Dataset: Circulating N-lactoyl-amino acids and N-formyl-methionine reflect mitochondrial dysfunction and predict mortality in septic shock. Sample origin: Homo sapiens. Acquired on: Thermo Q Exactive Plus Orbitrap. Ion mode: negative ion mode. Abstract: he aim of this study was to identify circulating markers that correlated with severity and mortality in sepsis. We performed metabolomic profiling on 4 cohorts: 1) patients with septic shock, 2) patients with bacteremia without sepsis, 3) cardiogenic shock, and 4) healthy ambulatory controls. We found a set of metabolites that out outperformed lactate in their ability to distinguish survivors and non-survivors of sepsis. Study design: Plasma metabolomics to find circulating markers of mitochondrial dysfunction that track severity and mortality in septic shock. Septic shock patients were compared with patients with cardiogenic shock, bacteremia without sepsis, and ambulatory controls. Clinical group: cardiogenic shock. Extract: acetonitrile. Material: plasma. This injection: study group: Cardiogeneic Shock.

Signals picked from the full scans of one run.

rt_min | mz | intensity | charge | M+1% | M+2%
4.88 | 601.041 | 6.6e4 | - | - | -
4.88 | 135.895 | 6.0e4 | - | - | -
4.88 | 343.995 | 5.1e4 | - | - | -
4.88 | 94.005 | 4.1e4 | - | - | -
4.88 | 167.021 | 3.6e4 | - | - | -
4.88 | 176.057 | 3.2e4 | - | - | -
4.88 | 123.020 | 3.1e4 | - | - | -
4.88 | 190.072 | 2.8e4 | - | - | -
4.90 | 521.034 | 5.0e5 | - | - | -
4.90 | 227.961 | 4.9e5 | - | - | -
4.90 | 418.001 | 4.8e5 | - | - | -
4.90 | 499.052 | 4.0e5 | - | - | -
4.90 | 543.016 | 3.2e5 | - | - | -
4.90 | 286.978 | 2.9e5 | - | - | -
4.90 | 275.032 | 2.5e5 | - | - | -
4.90 | 257.078 | 2.2e5 | - | - | -
4.90 | 326.109 | 1.9e5 | - | - | -
4.90 | 189.040 | 1.8e5 | - | - | -
4.90 | 396.019 | 1.4e5 | - | - | -
4.90 | 285.095 | 1.2e5 | - | - | -
4.90 | 123.961 | 1.1e5 | - | - | -
4.90 | 150.017 | 1.1e5 | - | - | -
4.90 | 143.108 | 1.1e5 | - | - | -
4.90 | 345.098 | 8.3e4 | - | - | -
4.90 | 334.095 | 6.3e4 | - | - | -
4.90 | 377.136 | 6.0e4 | - | - | -
4.90 | 419.996 | 5.9e4 | - | - | -
4.90 | 545.012 | 5.8e4 | - | - | -
4.90 | 558.990 | 5.7e4 | - | - | -
4.90 | 84.046 | 5.7e4 | - | - | -
4.90 | 106.981 | 4.9e4 | - | - | -
4.90 | 316.045 | 4.9e4 | - | - | -
4.90 | 119.045 | 4.1e4 | - | - | -
4.90 | 174.041 | 3.0e4 | - | - | -
4.92 | 564.997 | 2.7e5 | - | - | -
4.92 | 175.018 | 2.2e5 | - | - | -
4.92 | 174.077 | 1.8e5 | - | - | -
4.92 | 164.000 | 1.7e5 | - | - | -
4.92 | 310.115 | 1.5e5 | - | - | -
4.92 | 336.658 | 1.2e5 | - | - | -
4.92 | 369.121 | 8.9e4 | - | - | -
4.92 | 338.110 | 7.8e4 | - | - | -
4.92 | 433.975 | 7.7e4 | - | - | -
4.92 | 580.972 | 6.8e4 | - | - | -
4.92 | 124.016 | 6.1e4 | - | - | -
4.92 | 142.998 | 4.3e4 | - | - | -
4.92 | 297.973 | 4.3e4 | - | - | -
4.92 | 127.007 | 4.0e4 | - | - | -
4.92 | 233.155 | 3.5e4 | - | - | -
4.94 | 357.111 | 3.6e5 | - | - | -
4.94 | 185.057 | 2.6e5 | - | - | -
4.94 | 181.966 | 1.4e5 | - | - | -
4.94 | 211.098 | 1.4e5 | - | - | -
4.94 | 208.985 | 1.0e5 | - | - | -
4.94 | 353.007 | 7.1e4 | - | - | -
4.94 | 310.997 | 6.1e4 | - | - | -
4.94 | 364.093 | 3.9e4 | - | - | -
4.96 | 334.082 | 8.4e4 | - | - | -
4.96 | 159.066 | 7.9e4 | - | - | -
4.96 | 246.003 | 5.0e4 | - | - | -
4.98 | 293.069 | 5.0e5 | - | - | -
4.98 | 292.072 | 1.2e5 | - | - | -
4.98 | 230.115 | 1.2e5 | - | - | -
4.98 | 192.030 | 1.2e5 | - | - | -
4.98 | 158.119 | 1.1e5 | - | - | -
4.98 | 337.094 | 8.4e4 | - | - | -
4.98 | 124.040 | 5.1e4 | - | - | -
4.98 | 192.034 | 4.5e4 | - | - | -
4.98 | 100.986 | 3.7e4 | - | - | -
5.00 | 124.002 | 3.3e5 | - | - | -
5.00 | 193.018 | 2.1e5 | - | - | -
5.00 | 116.973 | 2.0e5 | - | - | -
5.00 | 245.043 | 1.7e5 | - | - | -
5.00 | 262.037 | 1.1e5 | - | - | -
5.00 | 247.040 | 5.3e4 | - | - | -
5.00 | 159.030 | 4.5e4 | - | - | -
5.02 | 291.103 | 8.2e5 | - | - | -
5.02 | 206.011 | 7.5e5 | - | - | -
5.02 | 128.072 | 5.2e5 | - | - | -
5.02 | 82.954 | 4.4e5 | - | - | -
5.02 | 355.146 | 3.8e5 | - | - | -
5.02 | 261.029 | 3.5e5 | - | - | -
5.02 | 142.051 | 3.5e5 | - | - | -
5.02 | 264.035 | 3.5e5 | - | - | -
5.02 | 160.062 | 2.1e5 | - | - | -
5.02 | 213.114 | 1.6e5 | - | - | -
5.02 | 365.115 | 1.5e5 | - | - | -
5.04 | 308.112 | 7.9e5 | - | - | -
5.04 | 103.040 | 7.0e5 | - | - | -
5.04 | 248.072 | 6.6e5 | - | - | -
5.04 | 125.007 | 6.3e5 | - | - | -
5.04 | 349.125 | 5.0e5 | - | - | -
5.04 | 202.072 | 4.9e5 | - | - | -
5.04 | 278.062 | 4.8e5 | - | - | -
5.04 | 326.146 | 3.8e5 | - | - | -
5.04 | 332.166 | 3.3e5 | - | - | -
5.04 | 133.014 | 2.7e5 | - | - | -
5.04 | 125.004 | 2.6e5 | - | - | -
5.04 | 115.053 | 2.4e5 | - | - | -
5.04 | 309.088 | 2.2e5 | - | - | -
5.04 | 390.152 | 2.2e5 | - | - | -
5.04 | 78.986 | 1.9e5 | - | - | -
5.04 | 84.951 | 1.8e5 | - | - | -
5.04 | 313.116 | 1.5e5 | - | - | -
5.04 | 292.140 | 1.3e5 | - | - | -
5.04 | 112.040 | 1.3e5 | - | - | -
5.04 | 255.096 | 1.2e5 | - | - | -
5.04 | 231.099 | 1.1e5 | - | - | -
5.04 | 324.094 | 1.0e5 | - | - | -
5.06 | 356.102 | 8.0e5 | 1 | 26 | -
5.06 | 175.072 | 5.9e5 | - | - | -
5.06 | 111.020 | 5.9e5 | - | - | -
5.06 | 362.122 | 5.9e5 | - | - | -
5.06 | 217.048 | 5.2e5 | - | - | -
5.06 | 155.083 | 3.3e5 | - | - | -
5.06 | 219.046 | 3.0e5 | - | - | -
5.06 | 296.135 | 2.7e5 | - | - | -
5.06 | 132.038 | 2.7e5 | - | - | -
5.06 | 185.057 | 2.6e5 | - | - | -
5.06 | 334.126 | 2.4e5 | - | - | -
5.06 | 302.155 | 1.6e5 | - | - | -
5.06 | 87.020 | 1.5e5 | - | - | -
5.06 | 108.030 | 1.1e5 | - | - | -
5.06 | 178.072 | 1.1e5 | - | - | -
5.06 | 306.087 | 1.0e5 | - | - | -
5.06 | 298.160 | 9.6e4 | - | - | -
5.06 | 161.009 | 8.7e4 | - | - | -
5.06 | 192.023 | 7.1e4 | - | - | -
5.08 | 269.088 | 6.7e5 | - | - | -
5.08 | 259.013 | 4.6e5 | - | - | -
5.08 | 272.098 | 4.5e5 | - | - | -
5.08 | 278.118 | 3.3e5 | - | - | -
5.08 | 340.146 | 2.4e5 | - | - | -
5.08 | 270.092 | 2.3e5 | - | - | -
5.08 | 225.054 | 2.2e5 | - | - | -
5.08 | 264.073 | 2.0e5 | - | - | -
5.08 | 328.107 | 1.7e5 | - | - | -
5.08 | 160.025 | 1.6e5 | - | - | -
5.08 | 246.981 | 1.6e5 | - | - | -
5.08 | 335.650 | 1.5e5 | - | - | -
5.08 | 199.007 | 1.1e5 | - | - | -
5.08 | 128.010 | 9.9e4 | - | - | -
5.08 | 122.025 | 6.8e4 | - | - | -
5.09 | 491.730 | 6.9e5 | 2 | 43 | -
5.09 | 145.062 | 3.8e5 | - | - | -
5.09 | 107.035 | 3.5e5 | - | - | -
5.09 | 624.340 | 3.1e5 | - | - | -
5.09 | 497.749 | 2.9e5 | - | - | -
5.09 | 357.057 | 2.7e5 | - | - | -
5.09 | 133.051 | 2.5e5 | - | - | -
5.09 | 189.088 | 2.1e5 | - | - | -
5.09 | 179.082 | 1.6e5 | - | - | -
5.09 | 307.084 | 1.3e5 | - | - | -
5.09 | 203.067 | 1.3e5 | - | - | -
5.09 | 191.056 | 1.3e5 | - | - | -
5.09 | 126.028 | 1.2e5 | - | - | -
5.11 | 378.151 | 6.2e5 | - | - | -
5.11 | 117.019 | 5.0e5 | - | - | -
5.11 | 312.094 | 3.9e5 | - | - | -
5.11 | 178.976 | 3.1e5 | - | - | -
5.11 | 318.114 | 2.6e5 | - | - | -
5.11 | 249.062 | 2.6e5 | - | - | -
5.11 | 344.655 | 2.4e5 | - | - | -
5.11 | 271.067 | 2.1e5 | - | - | -
5.11 | 86.025 | 2.0e5 | - | - | -
5.11 | 327.101 | 1.9e5 | - | - | -
5.11 | 174.041 | 1.6e5 | - | - | -
5.11 | 389.086 | 1.1e5 | - | - | -
5.11 | 192.088 | 9.7e4 | - | - | -
5.11 | 154.037 | 6.8e4 | - | - | -
5.13 | 348.143 | 6.6e5 | - | - | -
5.13 | 253.057 | 5.8e5 | - | - | -
5.13 | 185.067 | 5.3e5 | - | - | -
5.13 | 156.027 | 4.9e5 | - | - | -
5.13 | 185.083 | 3.5e5 | - | - | -
5.13 | 135.048 | 3.1e5 | - | - | -
5.13 | 88.041 | 2.8e5 | - | - | -
5.13 | 162.059 | 1.9e5 | - | - | -
5.13 | 335.129 | 1.6e5 | - | - | -
5.13 | 190.072 | 1.2e5 | - | - | -
5.15 | 311.110 | 6.6e5 | - | - | -
5.15 | 115.040 | 6.3e5 | - | - | -
5.15 | 171.066 | 6.1e5 | - | - | -
5.15 | 225.062 | 5.9e5 | - | - | -
5.15 | 317.130 | 4.8e5 | - | - | -
5.15 | 231.082 | 4.4e5 | - | - | -
5.15 | 92.032 | 3.6e5 | - | - | -
5.15 | 267.079 | 2.7e5 | - | - | -
5.15 | 401.076 | 2.6e5 | - | - | -
5.15 | 394.136 | 2.4e5 | - | - | -
5.15 | 375.130 | 2.3e5 | - | - | -
5.15 | 96.009 | 1.5e5 | - | - | -
5.15 | 225.088 | 1.3e5 | - | - | -
5.15 | 226.083 | 1.3e5 | - | - | -
5.15 | 113.993 | 1.2e5 | - | - | -
5.15 | 202.120 | 1.1e5 | - | - | -
5.15 | 215.016 | 7.9e4 | - | - | -
5.15 | 158.046 | 7.5e4 | - | - | -
5.15 | 156.030 | 7.3e4 | - | - | -
5.17 | 122.045 | 8.3e5 | - | - | -
